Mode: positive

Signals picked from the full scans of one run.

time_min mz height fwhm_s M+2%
16.68 552.538 4.6e1 5 -
16.68 441.349 3.7e1 3 -
16.68 680.705 2.8e1 5 -
16.68 658.615 2.7e1 4 -
16.68 102.128 2.7e1 17 -
16.68 585.504 2.6e1 7 -
16.68 603.540 2.4e1 3 -
16.68 506.461 1.7e1 3 -
16.68 215.132 1.4e1 6 -
16.68 564.537 5.1e1 8 -
16.68 560.500 3.0e1 6 -
16.68 676.655 2.9e1 3 -
16.68 399.309 2.8e1 4 -
16.68 440.359 2.1e1 4 -
16.68 480.435 1.7e1 5 -
16.69 112.090 1.9e1 4 -
16.69 495.445 1.1e1 5 -
16.70 664.665 3.7e1 10 -
16.70 660.650 3.5e1 3 -
16.70 567.563 2.7e1 5 -
16.70 656.598 2.1e1 5 -
16.71 338.338 4.8e1 6 -
16.71 445.313 2.7e1 5 -
16.72 182.189 4.1e1 5 -
16.72 103.959 2.5e1 15 -
16.73 648.629 4.7e1 7 -
16.73 273.166 2.1e1 7 -
16.73 520.490 2.1e1 3 -
16.73 604.572 4.7e1 4 -
16.74 568.572 4.8e1 11 -
16.74 596.603 4.3e1 5 -
16.74 613.518 2.2e1 5 -
16.74 714.693 1.6e1 4 -
16.74 492.460 1.5e1 4 -
16.75 399.306 3.3e1 6 -
16.75 609.613 2.7e1 4 -
16.76 612.177 4.6e1 4 -
16.76 565.542 3.6e1 8 -
16.76 614.533 3.2e1 4 -
16.76 217.109 2.9e1 6 -
16.77 401.280 4.1e1 6 -
16.77 498.495 1.8e1 4 -
16.77 541.552 1.6e1 3 -
16.77 379.313 8.1e0 5 -
16.78 634.609 4.5e1 6 -
16.78 605.573 3.5e1 14 -
16.78 611.634 1.7e1 5 -
16.78 543.458 1.3e1 4 -
16.78 407.328 1.2e1 8 -
16.79 650.647 4.4e1 10 -
16.79 595.594 2.8e1 6 -
16.79 436.354 2.1e1 5 -
16.79 528.544 2.0e1 3 -
16.79 643.573 1.7e1 5 -
16.79 584.614 1.4e1 4 -
16.79 313.232 3.3e1 5 -
16.79 626.204 2.4e1 6 -
16.79 494.469 1.4e1 5 -
16.79 679.709 1.3e1 5 -
16.80 624.620 3.7e1 4 -
16.80 548.505 3.2e1 8 -
16.80 616.565 2.9e1 6 -
16.80 443.337 2.8e1 4 -
16.80 551.527 2.7e1 6 -
16.80 513.415 9.1e0 7 -
16.81 574.538 3.6e1 6 -
16.81 146.983 3.1e1 10 -
16.81 678.685 3.0e1 6 -
16.81 496.476 2.2e1 4 -
16.81 673.633 1.6e1 4 -
16.82 182.192 4.9e1 12 -
16.82 536.510 4.6e1 37 -
16.82 357.260 3.8e1 10 -
16.82 642.588 2.8e1 6 -
16.82 112.088 2.5e1 7 -
16.82 705.536 2.4e1 6 -
16.82 684.631 2.0e1 4 -
16.82 555.573 1.3e1 3 -
16.82 335.282 1.0e1 4 -
16.83 574.524 3.5e1 13 -
16.83 586.523 1.8e1 3 -
16.83 517.436 1.4e1 4 -
16.83 339.349 1.1e1 4 -
16.84 603.541 3.1e1 8 -
16.84 487.350 2.5e1 5 -
16.84 339.341 8.9e0 4 -
16.84 610.615 4.9e1 4 -
16.84 596.594 4.5e1 3 -
16.84 633.596 3.4e1 10 -
16.84 537.513 2.5e1 9 -
16.84 327.246 2.1e1 3 -
16.85 538.528 4.3e1 5 -
16.85 602.556 4.1e1 7 -
16.85 638.642 3.7e1 4 -
16.85 445.310 3.6e1 4 -
16.85 539.539 2.7e1 5 -
16.85 617.566 2.6e1 14 -
16.85 680.697 2.4e1 4 -
16.85 250.177 1.6e1 6 -
16.85 507.451 1.6e1 6 -
16.85 136.018 1.3e1 5 -
16.86 604.571 4.8e1 5 -
16.86 662.649 4.3e1 9 -
16.86 534.494 3.0e1 4 -
16.86 481.435 1.6e1 5 -
16.86 505.433 1.4e1 9 -
16.86 527.528 1.2e1 4 -
16.87 577.540 3.2e1 4 -
16.87 763.515 2.9e1 4 -
16.87 689.666 2.5e1 6 -
16.87 443.329 2.4e1 3 -
16.87 750.518 1.7e1 6 -
16.87 124.087 1.4e1 6 -
16.87 523.344 1.3e1 5 -
16.88 406.325 4.9e1 4 -
16.88 549.499 3.1e1 8 -
16.88 560.501 2.6e1 4 -
16.88 341.261 1.7e1 4 -
16.89 622.628 5.1e1 5 -
16.89 574.517 3.8e1 5 -
16.89 599.510 2.4e1 7 -
16.89 627.544 2.1e1 5 -
16.89 664.473 2.1e1 8 -
16.89 706.518 1.2e1 4 -
16.89 479.429 1.1e1 3 -
16.90 607.587 3.6e1 11 -
16.90 678.666 3.4e1 5 -
16.90 621.608 3.1e1 7 -
16.90 520.476 2.3e1 12 -
16.90 663.680 1.9e1 4 -
16.90 419.307 1.4e1 4 -
16.90 644.601 3.7e1 10 -
16.90 558.493 3.1e1 5 -
16.90 672.620 3.0e1 5 -
16.90 639.657 2.1e1 3 -
16.90 671.606 1.7e1 3 -
16.90 527.538 1.6e1 6 -
16.91 664.660 3.1e1 2 -
16.91 508.483 2.6e1 5 -
16.91 570.584 2.5e1 8 -
16.91 694.728 1.3e1 4 -
16.92 544.470 2.5e1 6 -
16.92 656.610 2.4e1 6 -
16.92 716.687 1.5e1 8 -
16.93 393.297 4.6e1 6 -
16.93 554.548 4.3e1 9 -
16.93 658.619 3.1e1 11 -
16.93 587.522 2.2e1 4 -
16.93 720.710 1.8e1 5 -
16.93 265.962 1.5e1 9 -
16.94 648.638 4.9e1 12 -
16.94 551.180 3.9e1 4 -
16.94 510.491 3.0e1 14 -
16.94 586.510 2.5e1 7 -
16.94 129.985 2.0e1 4 -
16.94 731.592 1.5e1 5 -
16.94 500.511 1.5e1 6 -
16.95 565.543 3.6e1 5 -
16.95 621.591 3.4e1 3 -
16.95 552.184 3.4e1 3 -
16.95 561.503 2.9e1 4 -
16.95 691.503 2.3e1 6 -
16.95 675.638 2.2e1 5 -
16.95 541.549 1.9e1 8 -
16.95 558.077 1.9e1 3 -
16.95 519.144 1.8e1 3 -
16.95 484.487 1.7e1 3 -
16.95 523.490 1.7e1 6 -
16.95 217.105 2.8e1 4 -
16.95 559.494 2.2e1 4 -
16.95 564.210 1.7e1 4 -
16.95 559.081 1.7e1 3 -
16.95 424.363 1.5e1 5 -
16.96 604.581 5.0e1 11 -
16.96 554.560 4.6e1 7 -
16.96 577.531 3.8e1 5 -
16.96 557.092 2.9e1 5 -
16.96 511.492 1.6e1 11 -
16.96 497.452 1.5e1 4 -
16.96 677.508 1.4e1 4 -
16.97 595.576 2.9e1 3 -
16.97 678.683 2.8e1 3 -
16.97 445.320 2.5e1 5 -
16.97 509.469 2.3e1 5 -
16.97 557.468 2.2e1 4 -
16.97 691.688 1.9e1 6 -
16.98 538.520 5.0e1 6 -
16.98 623.617 3.8e1 9 -
16.98 487.369 3.3e1 4 -
16.98 525.504 2.1e1 3 -
16.98 112.091 1.7e1 3 -
16.99 583.605 2.4e1 2 -
17.00 644.613 3.3e1 7 -
17.00 665.679 2.4e1 9 -
17.00 521.469 2.2e1 8 -
17.01 568.570 4.8e1 7 -
17.01 468.420 2.3e1 5 -
17.01 136.019 1.5e1 4 -
17.01 608.610 5.1e1 4 -
17.01 650.650 4.3e1 4 -
17.01 393.303 3.4e1 5 -
17.01 663.650 2.9e1 7 -
17.01 718.692 2.0e1 4 -
17.01 529.425 1.9e1 5 -
17.01 707.697 1.4e1 4 -
17.02 539.516 3.0e1 6 -
17.02 957.552 2.9e1 4 -
17.03 576.554 4.4e1 5 -
17.03 559.480 2.6e1 5 -
17.03 573.504 2.5e1 5 -
17.03 273.167 2.4e1 5 -
17.03 709.471 1.3e1 6 -
17.04 182.188 4.7e1 6 -
17.04 565.534 3.5e1 5 -
17.04 952.581 2.4e1 4 -
17.04 647.621 2.3e1 4 -
17.04 149.024 2.2e1 4 -
17.04 526.409 1.7e1 6 -
17.05 954.606 4.7e1 8 -
17.05 678.676 4.5e1 6 -
17.05 690.692 3.3e1 3 -
17.05 543.445 2.0e1 4 -
17.05 775.591 1.2e1 3 -
17.06 700.664 2.6e1 4 -
17.06 685.434 4.1e1 7 -
17.06 102.092 2.1e1 5 -
17.06 129.990 1.9e1 7 -
17.06 498.395 1.7e1 6 -
17.06 480.440 1.5e1 3 -
17.07 524.511 4.1e1 16 -
17.07 623.617 3.7e1 7 -
17.07 672.638 3.3e1 6 -
17.07 531.364 1.7e1 3 -
17.08 649.627 3.6e1 4 -
17.08 575.513 3.4e1 5 -
17.08 628.560 3.3e1 6 -
17.08 531.433 2.2e1 4 -
17.08 511.496 1.8e1 4 -
17.08 484.380 1.6e1 4 -
17.08 136.023 1.3e1 6 -
17.09 660.633 4.6e1 3 -
17.09 589.542 3.6e1 14 -
17.09 508.472 3.0e1 6 -
17.09 955.619 2.8e1 4 -
17.09 659.604 2.7e1 7 -
17.10 674.657 4.2e1 5 -
17.10 688.659 3.9e1 7 -
17.10 385.297 3.2e1 7 -
17.10 619.606 2.9e1 6 -
17.10 494.469 1.8e1 8 -
17.11 562.518 4.8e1 5 -
17.11 630.586 4.5e1 5 -
17.12 593.566 4.3e1 7 -
17.12 649.643 3.3e1 6 -
17.12 265.966 2.5e1 4 -
17.12 521.477 2.0e1 5 -
17.12 542.439 1.9e1 4 -
17.12 514.528 1.9e1 5 -
17.12 664.661 4.9e1 5 -
17.12 540.533 4.9e1 5 -
17.12 565.545 4.1e1 5 -
17.12 666.688 3.3e1 4 -
17.12 702.684 2.6e1 10 -
17.12 612.508 2.0e1 6 -
17.12 934.511 1.6e1 7 -
17.12 532.374 1.3e1 4 -
17.13 536.514 5.1e1 8 -
17.13 524.516 4.9e1 7 -
17.13 621.602 4.7e1 12 -
17.13 661.622 3.4e1 5 -
17.13 639.670 1.8e1 5 -
17.13 679.475 1.7e1 4 -
17.13 724.640 1.5e1 5 -
17.13 527.520 1.5e1 5 -
17.13 641.527 1.5e1 4 -
17.13 105.953 1.0e1 7 -
17.14 588.539 4.5e1 5 -
17.14 551.513 4.0e1 3 -
17.14 522.501 3.3e1 4 -
17.14 684.630 2.7e1 3 -
17.14 586.529 2.6e1 4 -
17.14 112.088 2.2e1 12 -
17.14 699.634 2.1e1 5 -
17.14 105.956 1.2e1 8 -
17.15 616.570 4.8e1 9 -
17.15 577.533 4.1e1 7 -
17.15 522.493 3.9e1 4 -
17.15 443.324 3.3e1 9 -
17.15 508.481 3.2e1 6 -
17.15 712.654 2.2e1 6 -
17.15 500.512 1.4e1 4 -
17.16 541.546 1.9e1 4 -
17.16 492.448 1.6e1 5 -
17.17 628.581 4.1e1 6 -
17.17 537.507 3.8e1 9 -
17.17 546.493 3.4e1 9 -
17.17 532.481 3.4e1 7 -
17.17 570.598 3.0e1 4 -
17.17 520.476 2.6e1 4 -
17.17 103.958 2.6e1 17 -
17.17 667.664 2.2e1 4 -
17.17 595.587 4.9e1 9 -
17.17 528.420 2.8e1 10 -
17.17 438.385 2.4e1 12 -
17.17 468.383 2.2e1 8 -
17.17 486.501 1.3e1 5 -
17.17 342.272 9.4e0 4 -
17.18 579.549 4.3e1 8 -
17.18 567.555 3.6e1 4 -
17.18 217.100 3.5e1 4 -
17.18 585.493 3.1e1 7 -
17.18 575.534 3.1e1 5 -
17.19 526.525 3.5e1 7 -
17.19 313.232 3.3e1 9 -
17.19 533.471 2.6e1 4 -
17.20 624.631 5.1e1 9 -
17.20 678.668 4.2e1 4 -
17.20 591.552 4.2e1 8 -
17.20 570.467 3.5e1 6 -
17.20 518.456 2.8e1 7 -
17.20 265.963 2.5e1 6 -
17.20 498.507 2.4e1 7 -
17.20 355.275 2.2e1 5 -
17.20 556.461 2.1e1 2 -
17.20 710.651 2.1e1 3 -
17.20 705.699 1.8e1 3 -
17.20 681.696 1.8e1 5 -
17.20 726.682 1.6e1 3 -
17.20 335.282 1.5e1 6 -
17.21 560.509 4.4e1 18 -
17.21 635.627 3.5e1 7 -
17.21 733.564 3.0e1 3 -
17.21 226.956 2.3e1 5 -
17.21 728.695 2.1e1 2 -
17.21 491.424 1.5e1 5 -
17.22 674.649 4.5e1 13 -
17.22 574.518 4.4e1 6 -
17.22 539.519 3.5e1 8 -
17.22 693.689 2.9e1 7 -
17.22 719.529 2.7e1 7 -
17.22 612.630 2.7e1 4 -
17.22 557.457 2.2e1 8 -
17.22 528.551 2.1e1 3 -
17.22 545.468 1.6e1 6 -
17.23 658.625 4.5e1 4 -
17.23 419.309 3.9e1 6 -
17.23 512.507 3.3e1 6 -
17.23 679.670 3.0e1 5 -
17.23 526.419 2.5e1 4 -
17.23 555.565 1.8e1 9 -
17.23 415.281 1.8e1 4 -
17.23 527.539 1.5e1 4 -
17.23 795.547 1.2e1 7 -
17.23 621.613 4.1e1 4 -
17.23 597.479 1.8e1 5 -
17.23 464.420 1.3e1 5 -
17.24 498.496 2.9e1 5 -
17.24 422.374 2.3e1 4 -
17.24 158.969 2.1e1 6 -
17.24 170.094 1.3e1 6 -
17.25 549.501 4.1e1 12 -
17.25 617.569 3.2e1 11 -
17.25 421.324 2.7e1 5 -
17.25 506.454 2.6e1 5 -
17.26 357.257 4.7e1 6 -
17.26 579.562 4.2e1 8 -
17.26 129.990 2.9e1 14 -
17.26 484.383 2.2e1 4 -
17.27 621.604 4.1e1 5 -
17.27 445.308 3.7e1 6 -
17.27 551.521 3.6e1 5 -
17.27 583.591 2.9e1 7 -
17.27 584.615 2.5e1 4 -
17.27 408.374 2.1e1 5 -
17.27 124.085 1.4e1 5 -
17.28 602.550 4.8e1 5 -
17.28 688.657 4.6e1 4 -
17.28 588.532 4.5e1 5 -
17.28 574.529 4.2e1 8 -
17.28 567.564 3.5e1 6 -
17.28 534.494 3.4e1 7 -
17.28 366.321 1.8e1 15 -
17.28 492.438 1.8e1 5 -
17.28 147.933 1.4e1 4 -
17.28 586.517 3.7e1 10 -
17.28 537.511 3.3e1 11 -
17.28 520.474 2.9e1 12 -
17.28 105.956 1.2e1 4 -
17.29 616.569 4.4e1 5 -
17.29 749.530 3.9e1 5 -
17.29 656.594 3.8e1 14 -
17.29 226.951 2.0e1 11 -
17.29 331.212 1.9e1 4 -
17.29 687.629 1.8e1 3 -
17.30 443.334 3.9e1 8 -
17.30 565.540 3.7e1 5 -
17.30 531.389 3.2e1 7 -
17.30 355.277 2.6e1 3 -
17.30 525.520 2.6e1 4 -
17.30 645.597 2.4e1 4 -
